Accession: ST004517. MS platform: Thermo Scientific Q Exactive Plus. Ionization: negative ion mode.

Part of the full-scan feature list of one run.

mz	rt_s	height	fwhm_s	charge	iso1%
88.9881	186	7.8e5	6	-	-
589.2360	186	1.2e5	33	1	26
309.1094	188	4.5e5	8	1	14
231.1352	191	8.6e5	7	1	10
334.1047	191	2.7e5	8	1	19
451.1837	191	1.0e5	4	1	24
288.0840	191	1.7e5	8	1	13
181.0985	191	1.3e5	8	1	10
217.1196	192	4.5e5	7	1	8
444.1988	192	1.1e5	7	-	-
147.0664	193	1.4e5	14	1	8
203.0829	195	2.7e5	79	-	-
88.9881	197	7.6e5	35	-	-
117.0557	198	2.8e5	21	1	5
230.0130	198	1.4e5	9	1	10
244.1304	199	1.9e5	8	1	11
396.1269	200	1.0e5	9	1	14
227.1039	200	1.9e5	8	1	11
198.9366	202	4.7e5	109	-	-
318.0285	203	1.0e5	10	-	-
437.2140	204	5.7e5	6	1	20
332.0964	204	1.8e5	8	1	13
286.0909	204	1.4e5	9	1	13
88.0403	204	1.0e5	13	-	-
359.0625	205	1.4e5	7	1	17
89.0244	206	1.1e6	2	-	-
258.1461	207	1.6e5	8	1	16
235.9263	210	2.4e5	108	-	-
386.1472	212	4.3e5	7	1	19
179.0386	214	3.6e5	7	1	8
221.0669	215	2.7e5	7	1	9
207.9314	215	2.3e5	108	-	-
89.0244	215	1.0e6	6	-	-
341.1468	216	1.3e5	9	1	20
441.1881	216	2.2e5	37	-	-
146.9661	216	2.0e5	23	-	-
450.2096	216	9.9e4	8	1	22
201.1247	218	5.5e5	7	1	10
187.1090	221	1.0e6	7	1	9
439.1724	221	1.3e5	31	-	-
